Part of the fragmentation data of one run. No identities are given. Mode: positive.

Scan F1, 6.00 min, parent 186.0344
121.007: 10.5
139.018: 7.9
145.007: 3.3
163.018: 100.0
181.029: 48.2
186.035: 4.9

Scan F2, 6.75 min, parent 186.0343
121.008: 10.2
139.019: 6.8
163.018: 100.0
181.029: 48.2
186.035: 4.4

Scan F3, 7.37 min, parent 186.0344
115.123: 3.7
121.008: 10.7
139.018: 7.3
163.018: 100.0
181.029: 45.8
186.034: 4.5

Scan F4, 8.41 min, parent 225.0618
95.086: 14.6
119.019: 20.1
142.035: 33.9
155.904: 13.8
156.975: 20.4
161.029: 17.5
161.041: 15.3
209.030: 17.5
211.008: 19.2
225.062: 100.0

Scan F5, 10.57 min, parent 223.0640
98.975: 23.8
112.967: 9.5
116.986: 11.3
140.962: 16.3
149.023: 14.1
159.016: 9.9
199.997: 11.4
207.032: 10.0
209.012: 18.3
223.064: 100.0

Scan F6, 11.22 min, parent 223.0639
140.962: 34.5
140.975: 14.7
149.023: 14.7
158.972: 34.7
209.012: 18.5
223.064: 100.0

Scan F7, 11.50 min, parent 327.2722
77.006: 34.3
95.016: 100.0
95.086: 3.1
97.101: 4.5
118.032: 11.6
327.272: 41.7

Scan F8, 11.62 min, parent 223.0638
51.802: 17.2
53.764: 19.5
60.324: 19.2
113.673: 24.6
181.823: 21.7
201.201: 21.3
223.064: 100.0

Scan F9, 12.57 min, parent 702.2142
73.047: 60.4
91.058: 79.2
167.056: 25.0
223.064: 50.9
225.043: 44.9
285.010: 60.1
299.062: 70.1
355.071: 100.0
359.029: 60.0
371.102: 31.5

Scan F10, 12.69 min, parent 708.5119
57.071: 19.4
251.048: 5.0
256.926: 5.7
327.079: 17.5
383.140: 39.3
439.204: 66.6
495.266: 100.0
551.329: 37.3
607.395: 26.2
663.454: 13.5

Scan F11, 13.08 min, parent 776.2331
73.047: 44.4
91.057: 49.2
149.045: 17.3
167.056: 18.8
223.064: 36.3
285.010: 33.8
299.062: 66.9
355.070: 100.0
359.029: 32.3
371.101: 32.1

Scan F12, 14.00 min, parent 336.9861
90.977: 10.6
104.992: 100.0
172.980: 15.3
186.995: 52.8
254.983: 9.5
268.998: 5.4

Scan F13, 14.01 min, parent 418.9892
90.977: 8.8
104.992: 100.0
172.980: 11.3
186.995: 61.3
254.983: 11.0
268.998: 12.8

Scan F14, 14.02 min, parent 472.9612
90.977: 45.9
104.992: 100.0
158.964: 7.3
172.980: 63.8
186.996: 75.8
240.968: 39.2
254.982: 91.9
268.999: 12.5
301.692: 6.7
412.059: 6.2

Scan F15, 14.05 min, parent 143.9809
61.928: 14.8
70.013: 5.1
79.018: 13.7
88.023: 3.7
102.954: 20.1
120.965: 100.0
143.981: 10.2

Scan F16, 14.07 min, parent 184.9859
61.928: 5.2
102.954: 18.0
114.956: 15.2
115.964: 11.3
116.972: 12.1
117.980: 20.4
120.965: 100.0
132.967: 4.8
143.981: 47.9
161.970: 5.9

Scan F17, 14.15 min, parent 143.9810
56.965: 14.2
61.008: 5.1
70.013: 46.6
71.011: 3.5
79.018: 100.0
80.016: 9.0
82.023: 3.6
88.023: 27.8
91.028: 12.7
120.965: 10.6

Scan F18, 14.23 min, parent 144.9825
62.930: 15.9
72.009: 12.7
81.015: 33.5
90.020: 12.2
100.112: 5.6
103.956: 26.8
121.966: 100.0
122.019: 3.9
144.982: 9.6

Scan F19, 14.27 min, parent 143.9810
56.965: 14.2
70.013: 38.1
79.018: 100.0
80.016: 8.0
82.023: 3.8
88.023: 33.2
91.028: 10.6
120.965: 6.3
121.008: 7.8
139.018: 6.2

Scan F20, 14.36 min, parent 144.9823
62.930: 13.4
72.009: 9.3
81.015: 30.5
90.020: 9.6
100.112: 7.0
103.956: 26.4
121.966: 100.0
122.019: 4.5
144.982: 9.4

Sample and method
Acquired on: Q Exactive
Sample: run type: blank; method: reverse phase C18, positive mode, Q Exactive
Data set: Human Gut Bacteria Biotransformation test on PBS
